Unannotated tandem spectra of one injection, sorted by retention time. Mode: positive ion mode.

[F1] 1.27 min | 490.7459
488.2483[8] 361.6909[10] 361.1896[40]
360.6873[100] 341.1810[10] 261.1226[7]
245.1290[10] 244.1299[11] 229.1542[4]
217.1340[6] 147.0744[3] 129.1017[10]
120.0795[9] 116.0700[11] 110.0705[12]
84.0790[4]

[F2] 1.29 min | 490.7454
488.2505[10] 361.6900[6] 361.1887[37]
360.6871[100] 341.1818[9] 261.1249[7]
245.1282[11] 244.1285[12] 229.1545[5]
217.1331[6] 129.1006[7] 120.0798[7]
116.0698[10] 110.0705[7] 84.0800[4]

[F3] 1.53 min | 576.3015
576.2994[68] 573.3113[8] 524.3093[5]
500.2335[4] 468.7462[10] 468.2457[15]
428.2137[13] 420.7226[4] 420.2210[11]
419.7199[25] 405.7224[5] 363.1779[11]
331.1619[12] 316.1772[3] 315.1747[19]
314.1713[100] 267.1267[3] 266.1243[19]
249.0977[6] 245.1279[12] 235.1189[11]
226.1185[3] 217.1198[25] 207.1249[4]
155.0929[16] 120.0791[6] 110.0704[15]
101.0698[5]

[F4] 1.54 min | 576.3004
576.2990[62] 573.3142[7] 500.2351[7]
468.7462[9] 468.2457[15] 428.2111[13]
420.2219[15] 419.7188[27] 405.7199[7]
363.1779[14] 331.1604[11] 315.1719[17]
314.1709[100] 267.1277[4] 266.1250[25]
259.1364[5] 249.0969[7] 245.1290[12]
235.1193[19] 226.1168[5] 218.1238[3]
217.1193[31] 207.1237[6] 166.0596[5]
155.0916[18] 120.0797[10] 110.0702[28]
101.0699[7]

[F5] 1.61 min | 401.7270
396.2616[9] 377.1933[8] 371.6866[8]
339.1837[14] 338.8480[45] 300.2125[7]
299.2058[18] 281.1978[7] 271.2143[7]
261.1220[21] 245.1280[7] 244.1289[100]
233.1286[13] 227.1027[23] 197.1312[11]
183.1492[14] 181.1332[11] 173.0874[8]
147.1133[8] 147.0757[36] 143.1219[7]
136.0746[33] 129.1019[38] 110.0693[24]
101.0678[8] 86.0991[8] 84.0799[79]
84.0426[9]

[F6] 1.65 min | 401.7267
396.2604[12] 339.1833[5] 338.8477[17]
316.6746[8] 300.2101[4] 299.2081[20]
282.1858[8] 281.1938[10] 261.1212[12]
245.1373[5] 244.1646[6] 244.1280[100]
233.1263[9] 227.1050[15] 200.1423[5]
183.1469[6] 182.1305[5] 181.1328[9]
147.0767[30] 143.1191[5] 136.0754[21]
130.0502[20] 129.1021[24] 110.0699[6]
104.0518[5] 101.1081[5] 84.0797[44]
84.0425[6]

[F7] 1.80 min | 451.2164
451.2198[27] 449.2364[7] 419.2172[6]
394.1853[15] 393.6845[29] 380.6886[8]
380.1886[36] 379.6861[100] 362.1810[7]
361.6905[14] 348.1938[7] 347.6875[17]
320.1440[8] 266.1602[8] 245.1299[8]
244.1286[18] 240.1309[6] 217.1341[10]
183.1514[6] 181.1319[10] 156.0766[11]
153.1396[5] 136.0756[8] 129.1035[10]
120.0793[12] 116.0704[34] 110.0703[48]
86.0958[5]

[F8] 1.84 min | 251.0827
251.0841[100] 244.1316[6] 235.0984[5]
228.1123[6] 220.0773[7] 207.1471[6]
206.1327[7] 195.1150[14] 191.1132[6]
185.1298[6] 181.1057[6] 180.0306[7]
173.0213[6] 167.0234[6] 159.1127[6]
156.0988[6] 155.0533[6] 147.1154[7]
136.0730[6] 134.0641[7] 133.0828[6]
125.0696[7] 116.0699[5] 114.0543[7]
109.0742[5] 93.0394[10] 92.0574[6]
86.0939[12]

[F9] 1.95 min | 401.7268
399.2700[6] 396.2609[12] 339.1779[4]
338.8472[8] 300.2117[4] 299.2083[23]
281.1976[7] 261.1252[11] 247.1450[4]
245.1334[8] 244.1298[100] 233.1294[9]
227.1022[12] 183.1473[6] 183.1129[4]
182.1315[5] 181.1329[9] 155.1178[7]
147.0760[28] 136.0745[29] 130.0487[16]
129.1015[22] 115.0851[4] 112.0853[4]
101.1064[5] 86.0961[4] 84.0798[40]
84.0430[5]

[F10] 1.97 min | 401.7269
396.2601[11] 300.2107[6] 299.2080[22]
282.1842[4] 281.1962[6] 271.2149[3]
261.1235[9] 245.1305[9] 244.1294[100]
233.1291[5] 227.1014[14] 200.1396[4]
183.1499[5] 182.1267[3] 181.1330[9]
155.1164[5] 147.0757[28] 136.0747[20]
130.0494[12] 129.1012[16] 112.0856[3]
101.1055[4] 84.0796[40] 84.0438[6]

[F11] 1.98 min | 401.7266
399.2670[3] 396.2601[11] 338.8464[3]
300.2124[3] 299.2072[22] 282.1826[5]
281.1962[8] 271.2106[3] 261.1235[10]
247.1443[4] 245.1314[13] 244.1292[100]
233.1267[7] 227.1037[15] 200.1394[5]
197.1275[3] 183.1496[8] 182.1286[3]
181.1348[8] 155.1176[8] 147.0757[34]
136.0744[25] 130.0491[12] 129.1016[18]
115.0842[4] 84.0798[42] 84.0438[3]

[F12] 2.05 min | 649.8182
649.8170[95] 542.2693[8] 541.7602[7]
524.3094[6] 507.2647[6] 493.7337[13]
493.2357[17] 414.1629[6] 413.1598[15]
391.1762[5] 388.1623[6] 363.1731[11]
349.1618[9] 316.1761[5] 315.1731[14]
314.1712[100] 310.1414[6] 285.1045[6]
266.1234[7] 235.1184[15] 221.1030[22]
217.1180[35] 204.0751[6] 166.0580[5]
165.0770[6] 155.0904[6] 110.0719[11]
101.0722[6]

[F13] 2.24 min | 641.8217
641.8221[75] 534.2677[9] 533.7664[12]
485.7387[10] 485.2405[17] 398.1674[4]
397.1658[24] 391.1711[5] 380.1734[7]
363.1787[13] 315.1746[17] 314.1712[100]
294.1217[5] 270.1078[5] 269.1068[38]
266.1248[11] 252.0815[7] 241.1115[8]
235.1190[20] 221.1019[4] 217.1183[41]
207.1235[7] 196.0910[5] 166.0613[12]
155.0903[7] 110.0703[15] 101.0703[5]
84.0421[4]

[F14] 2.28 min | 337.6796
268.1647[4] 261.1236[14] 245.1320[13]
244.1291[100] 233.1289[16] 227.1025[12]
171.1132[17] 147.0758[19] 144.1203[6]
143.1174[75] 136.0751[11] 130.0495[15]
84.0435[6]

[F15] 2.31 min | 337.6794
268.1659[4] 261.1234[16] 245.1323[12]
244.1289[100] 233.1283[19] 227.1022[11]
171.1127[20] 147.0760[19] 144.1200[6]
143.1175[82] 136.0749[10] 130.0490[15]
120.0792[3] 115.0861[4] 84.0435[7]

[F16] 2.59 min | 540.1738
537.1734[6] 427.1445[3] 418.1376[4]
409.1391[5] 316.1091[7] 312.1145[4]
308.1217[7] 294.1071[4] 230.0551[5]
229.0942[4] 228.0781[18] 216.0893[11]
215.0856[100] 211.0931[6] 201.0919[8]
200.0896[59] 195.0630[5] 183.1036[15]
183.0682[8] 169.0911[3] 155.0786[12]
141.0668[7] 86.0742[17]

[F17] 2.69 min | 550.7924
399.2025[4] 366.2200[3] 365.2191[18]
360.1924[4] 337.2237[12] 263.1400[9]
252.1339[4] 245.1284[9] 235.1441[17]
231.1166[11] 230.1135[100] 217.1333[15]
213.0871[9] 183.1488[9] 155.0811[19]
136.0751[29] 133.0595[4] 127.0853[5]
120.0803[5]

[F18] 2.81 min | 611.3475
584.3246[5] 583.3233[11] 455.2658[4]
425.7660[3] 425.2662[5] 395.2648[10]
355.1604[4] 342.1815[7] 296.1963[10]
295.1888[4] 287.1516[7] 246.1154[12]
245.1136[100] 230.1130[4] 229.1535[4]
217.1351[5] 197.1282[20] 195.1131[4]
174.0660[7] 169.1328[17] 120.0798[8]
116.0704[3] 101.0701[5] 86.0958[10]
84.0432[4]

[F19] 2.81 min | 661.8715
584.3207[5] 583.3240[15] 497.3152[4]
496.3131[15] 475.7927[5] 455.2654[5]
415.2201[5] 397.2443[11] 345.7151[4]
342.1815[8] 298.1769[13] 296.1979[4]
280.1649[5] 246.1177[12] 245.1136[100]
244.1307[8] 242.1507[5] 229.1547[7]
217.1339[7] 199.1079[14] 197.1272[8]
195.1137[4] 171.1125[6] 169.1326[5]
120.0802[8] 101.0698[5] 86.0954[14]
84.0435[8]

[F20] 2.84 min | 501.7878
473.2798[7] 408.1929[6] 399.2043[21]
384.2329[9] 383.2298[54] 376.2221[10]
358.2107[4] 286.1772[14] 261.1243[9]
245.1284[25] 233.1292[8] 230.1567[15]
229.1552[100] 218.1359[4] 217.1345[32]
214.1635[5] 213.1608[42] 186.1707[5]
185.1649[67] 183.1494[6] 155.0810[26]
137.0789[7] 136.0753[65] 132.0787[4]
127.0863[15] 120.0802[18] 116.0720[5]
86.0956[48]

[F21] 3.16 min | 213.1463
213.1452[100] 197.1366[2] 196.0472[2]
195.1322[2] 185.0686[2] 179.1440[3]
171.0961[2] 171.0625[2] 169.0170[2]
168.1395[2] 167.0529[1] 161.1320[2]
160.0660[3] 141.0714[2] 141.0434[2]
140.1427[4] 139.1232[2] 139.0339[2]
137.0921[2] 133.0737[2] 125.0913[2]
123.0909[3] 109.0993[2] 99.0618[3]
95.0846[3] 87.0981[2] 86.0930[4]

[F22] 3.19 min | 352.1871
352.1873[63] 278.1855[4] 236.1106[11]
235.1077[100] 207.1125[6] 180.1188[6]
179.1177[93] 137.1050[5] 123.0553[17]

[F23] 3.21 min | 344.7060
287.1380[6] 250.1623[21] 249.1597[100]
244.1272[10] 229.1490[18] 227.1046[11]
222.1740[10] 221.1643[47] 217.1455[5]
214.1299[6] 213.1001[5] 209.1469[25]
194.1760[6] 193.1715[32] 178.1117[8]
169.1333[8] 153.1037[24] 152.1299[6]
152.0694[5] 149.0754[5] 147.0733[18]
138.0888[6] 135.0921[6] 131.0526[6]
130.0494[10] 123.0901[11] 101.0713[11]
75.0462[5]

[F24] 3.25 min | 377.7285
376.1861[11] 375.2046[9] 346.6547[8]
316.2113[22] 315.2054[79] 306.1356[9]
301.1353[18] 288.2149[17] 287.2130[42]
283.1234[7] 273.1360[11] 261.1624[9]
245.1243[13] 244.1310[61] 227.1036[56]
206.0601[7] 188.1416[34] 188.1123[8]
178.0628[8] 175.1325[14] 174.1276[100]
169.1298[7] 148.0786[8] 147.0752[24]
120.0791[9] 117.0741[7] 115.0834[10]
105.0682[11]

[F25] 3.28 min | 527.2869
315.1438[4] 303.1686[4] 300.1423[12]
299.1388[46] 273.1385[3] 271.1438[44]
262.1041[5] 253.1259[5] 244.1281[3]
234.1014[4] 229.1549[39] 227.1168[3]
222.1253[6] 217.1233[3] 206.0970[4]
206.0565[6] 201.0705[12] 200.0706[100]
187.0850[5] 183.1462[5] 177.0998[4]
173.0717[4] 172.0771[16] 155.0803[6]
148.0767[3] 145.0634[5] 120.0806[8]
107.0563[3]

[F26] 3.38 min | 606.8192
595.3359[5] 594.3237[5] 583.3146[5]
472.2408[7] 399.2143[4] 375.1983[7]
365.2177[25] 344.1804[8] 342.1863[5]
338.2290[5] 337.2219[23] 245.1280[8]
231.1192[14] 230.1138[100] 229.1516[7]
218.1342[4] 217.1387[10] 215.1447[4]
213.0850[5] 183.1494[11] 183.0785[4]
156.0821[4] 155.0802[14] 137.0766[4]
136.0756[66] 133.0619[10] 127.0860[9]
120.0782[6]

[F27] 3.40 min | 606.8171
594.3333[12] 581.3528[10] 472.2394[8]
395.1590[9] 375.2016[7] 366.2187[15]
365.2097[21] 361.1639[8] 351.2112[7]
344.1792[11] 337.2182[22] 279.1425[8]
265.1587[12] 263.1473[13] 245.1303[25]
230.1125[100] 229.1459[12] 217.1349[16]
215.1375[7] 213.0895[13] 183.1515[17]
166.0590[7] 155.0813[32] 152.1084[9]
136.0750[87] 133.0627[7] 120.0813[15]
86.1022[7]

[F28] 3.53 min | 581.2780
581.2793[100] 572.7617[6] 532.7477[11]
531.7468[33] 522.7381[7] 482.7141[7]
436.1542[6] 425.1998[8] 397.1519[7]
387.1851[6] 331.6735[6] 327.1700[6]
307.6736[6] 249.1588[5] 245.1130[8]
244.1358[6] 244.0675[6] 237.1045[5]
234.0068[6] 229.1516[15] 217.0996[5]
213.1409[5] 195.1142[5] 195.0135[5]
174.1266[5] 130.0501[7] 116.0711[10]
105.0719[6]

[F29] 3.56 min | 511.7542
511.7547[6] 502.7462[4] 501.7527[9]
501.2482[11] 500.7489[49] 500.2478[100]
491.7383[8] 491.2406[21] 481.0896[11]
336.0302[5] 280.0594[13] 279.0402[6]
245.1175[6] 244.0420[6] 219.0163[4]
215.1329[4] 203.0185[8] 198.0330[3]
186.9902[5] 185.0142[4] 177.1605[3]
160.1115[4] 143.0024[6] 141.0137[4]
133.1045[4] 124.9906[6] 109.0644[5]
93.0717[4]

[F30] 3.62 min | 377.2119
375.2038[18] 365.1525[24] 360.2360[18]
287.1567[24] 284.0081[16] 265.1642[14]
262.0948[18] 244.1584[14] 244.1097[16]
242.0806[20] 242.0025[16] 229.1577[54]
226.0682[21] 221.1598[14] 220.0755[26]
184.1411[20] 181.1012[20] 166.0777[45]
165.0497[14] 149.0581[24] 148.0745[100]
136.0579[25] 131.0494[26] 131.0052[17]
120.0823[35] 110.0628[19] 107.0470[15]
84.9596[18]

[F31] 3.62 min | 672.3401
572.2123[5] 408.1539[4] 377.1888[21]
376.1880[70] 341.1762[5] 324.1224[4]
307.2222[5] 298.1654[12] 297.1638[19]
282.0655[4] 279.1579[5] 270.1624[4]
269.1702[8] 269.1412[7] 261.1248[32]
244.1266[7] 233.1289[22] 230.1145[6]
229.1480[4] 210.1313[6] 209.1261[7]
185.0827[14] 184.0760[100] 183.1520[6]
154.1131[4] 147.0745[7] 116.0676[7]
104.0481[4]

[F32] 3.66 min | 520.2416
520.2410[100] 517.2135[5] 464.2050[31]
463.7030[38] 445.8973[4] 418.1458[4]
399.1753[4] 397.1707[4] 383.2453[5]
333.6559[5] 289.0937[4] 285.0938[5]
264.1106[4] 263.1400[4] 259.1337[5]
255.0922[4] 253.0223[5] 250.1640[5]
249.1593[12] 245.0493[4] 239.0725[5]
229.1569[6] 221.1632[8] 214.0842[6]
151.0549[4] 136.0759[8] 119.0479[6]
86.0972[5]

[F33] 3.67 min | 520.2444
520.2426[100] 498.2582[4] 464.7074[12]
464.2021[34] 463.6984[36] 451.7020[6]
437.1438[4] 435.1540[5] 415.1612[6]
372.1220[10] 358.1479[6] 335.1339[4]
326.0979[9] 324.1555[5] 291.1079[5]
275.1076[7] 272.0668[5] 263.0844[6]
249.1584[10] 245.1323[7] 239.1260[4]
229.1544[8] 227.1122[4] 206.0837[5]
139.0421[4] 136.0725[13] 98.9824[5]
86.0947[11]

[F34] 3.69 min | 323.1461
323.1450[100] 321.2392[3] 321.2147[3]
304.0888[3] 303.1865[4] 279.1096[4]
276.1454[8] 247.1158[3] 237.9791[5]
235.0427[4] 227.1230[2] 218.0663[3]
211.1402[4] 204.0714[3] 203.0253[4]
197.1198[4] 185.1651[4] 183.0293[5]
180.0856[4] 179.0869[4] 165.9941[4]
144.1152[4] 141.0201[3] 134.8763[3]
132.0588[3] 118.0556[4] 116.0671[4]
98.9827[2]

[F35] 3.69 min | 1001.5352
1001.5364[9] 716.3574[6] 701.3414[7]
628.3549[6] 627.3538[54] 619.3112[12]
516.2582[7] 472.2462[19] 451.1934[6]
399.2057[10] 384.2327[18] 383.2303[100]
376.1736[6] 352.2185[6] 337.2216[11]
287.1761[6] 286.1744[18] 280.1733[8]
245.1318[7] 230.1134[7] 229.1507[25]
224.1364[5] 217.1346[13] 188.0257[6]
183.1458[7] 156.0867[9] 155.0763[6]
136.0757[18]

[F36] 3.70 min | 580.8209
512.5719[5] 456.1350[4] 455.2258[4]
452.9716[4] 441.3021[4] 409.2296[5]
407.6703[4] 398.0788[4] 345.1844[7]
344.1818[24] 342.1759[5] 297.1455[4]
254.1610[5] 245.1230[6] 245.1002[6]
240.0893[4] 236.1451[21] 235.1449[100]
230.9441[6] 227.1024[10] 214.1564[4]
208.1547[6] 207.1505[19] 179.1531[16]
120.0788[6] 110.0690[4] 101.0714[13]
86.0939[6]

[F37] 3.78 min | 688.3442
686.3476[23] 574.2879[18] 573.2914[18]
550.7858[12] 461.2011[23] 460.1974[32]
446.2151[12] 428.2032[18] 364.1513[17]
363.1438[54] 362.1785[11] 337.1559[10]
336.1540[36] 335.1418[65] 327.2068[21]
326.2046[100] 269.0763[39] 268.0726[97]
250.0640[18] 248.1329[14] 230.1100[19]
212.1420[14] 212.1081[13] 211.1443[63]
199.0998[11] 196.9453[10] 183.1502[90]
106.0351[10]

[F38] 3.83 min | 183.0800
183.0793[100] 178.9831[7] 171.0554[12]
167.1024[6] 165.0066[10] 164.0637[28]
159.9717[6] 155.1187[6] 155.1030[6]
153.1414[6] 153.1018[7] 152.0591[12]
149.0150[6] 147.0909[6] 146.0374[9]
143.9662[8] 141.9612[6] 136.0745[8]
130.9988[7] 128.1247[8] 124.0265[8]
123.0885[8] 115.0566[6] 114.0915[7]
106.0351[14] 105.0310[86] 98.9792[15]
86.0975[9]

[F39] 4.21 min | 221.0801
221.0778[100] 219.1006[8] 215.0224[8]
209.0077[7] 207.0798[9] 202.9969[5]
192.0472[8] 189.0840[7] 184.9733[8]
166.9233[6] 164.0703[9] 159.0808[12]
156.0354[15] 148.9987[12] 131.0007[4]
128.1060[11] 116.9875[8] 114.0141[8]

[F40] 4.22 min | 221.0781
221.0763[100] 198.8660[10] 198.0059[14]
197.0299[25] 189.0869[13] 188.1217[10]
182.9511[11] 175.0827[15] 172.1160[10]
165.1646[14] 149.1319[17] 149.0098[20]
137.0965[13] 121.0832[10] 120.0849[11]
114.9504[10]

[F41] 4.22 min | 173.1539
173.1547[100] 167.9507[9] 155.0784[10]
150.0127[32] 149.9591[10] 149.0080[11]
142.0786[7] 116.9278[9] 112.9895[13]
103.0768[11] 101.0575[12] 93.0625[14]
89.0573[24]

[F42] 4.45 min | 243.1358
243.1359[100] 225.1546[23] 224.1796[33]
215.0261[20] 212.0059[16] 207.9940[29]
202.8893[34] 200.1411[21] 197.1355[18]
179.0019[25] 154.0711[18] 121.0753[24]
120.0792[23] 98.9828[15]

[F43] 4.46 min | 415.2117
395.1144[7] 391.1006[6] 380.1992[6]
378.9371[5] 374.1306[5] 362.2234[6]
347.0997[5] 315.1721[5] 313.2164[5]
301.9834[5] 300.8547[5] 281.1406[10]
259.0204[8] 254.1421[8] 246.0641[5]
214.9576[7] 199.0273[6] 175.0852[6]
152.0791[11] 135.0695[5] 133.0634[100]
132.1032[6] 131.0629[10] 130.9331[5]
129.1004[6] 119.0734[5] 105.0673[5]
91.0546[5]

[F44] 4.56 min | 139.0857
139.0880[100] 121.0755[41] 110.0839[9]
94.0622[6]

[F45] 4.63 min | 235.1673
235.1708[100] 207.0508[6] 198.9524[9]
180.1241[12] 179.1057[11] 176.9990[5]
138.0660[10] 130.9979[6] 118.0848[12]

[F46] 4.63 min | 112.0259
110.0112[11] 109.0155[10] 107.0110[11]
106.0132[100] 103.9657[10] 99.0252[13]
98.0071[26] 97.0103[32] 93.0187[17]
90.0138[14] 88.9989[9] 88.0227[32]
87.9973[14] 84.0109[20] 78.9984[23]

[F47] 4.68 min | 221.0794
221.0797[100] 203.0793[6] 202.1001[12]
181.9849[7] 178.9872[6] 170.0016[10]
169.0009[11] 167.1193[9] 165.0629[5]
116.9881[9]

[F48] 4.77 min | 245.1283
245.1301[100] 243.1868[10] 226.2053[11]
226.1803[8] 225.1043[9] 221.9476[15]
221.1441[10] 217.1648[5] 217.0856[9]
203.1411[12] 202.0229[13] 193.0054[10]
188.1166[10] 185.0455[9] 181.1786[12]
154.0691[14] 131.0619[8] 113.0706[10]

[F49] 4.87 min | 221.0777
221.0773[100] 219.1715[13] 219.1128[11]
209.9215[9] 202.1040[19] 201.1160[9]
198.9780[8] 197.0038[10] 186.9889[5]
177.1006[6] 177.0262[17] 172.9555[8]
165.9973[11] 157.9323[11] 149.0125[8]
133.0809[8] 131.0026[25] 119.0820[10]

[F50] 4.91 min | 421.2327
421.2322[100] 419.1862[66] 412.7205[6]
361.3565[7] 355.8453[5] 327.0992[6]
321.1507[11] 321.1217[15] 318.0872[5]
298.0627[5] 289.0288[5] 287.9361[7]
226.9322[10] 221.0593[5] 219.9840[6]
212.9050[6] 212.0166[7] 197.1241[5]
191.0826[5] 184.9898[5] 183.1515[7]
169.1406[6] 167.0495[5] 146.9864[7]
136.9489[6] 130.8856[6] 120.0662[5]
86.0981[11]

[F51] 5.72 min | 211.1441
211.1460[100] 200.0968[3] 185.0709[5]
184.9541[3] 177.0462[3] 171.0201[3]
169.0127[2] 168.1428[4] 165.0876[3]
165.0071[3] 158.0509[3] 154.0729[6]
152.9744[4] 139.1313[3] 138.1267[3]
136.0901[3] 127.0805[3] 122.0845[3]
114.9452[3] 114.0854[2] 99.0695[3]
98.0566[8] 88.9512[3] 87.1015[3]
86.0955[19]

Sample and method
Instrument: maXis 4G
Run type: blank
Study: AMG Bloom Attack
Tags: bacteria, cultures, bloom
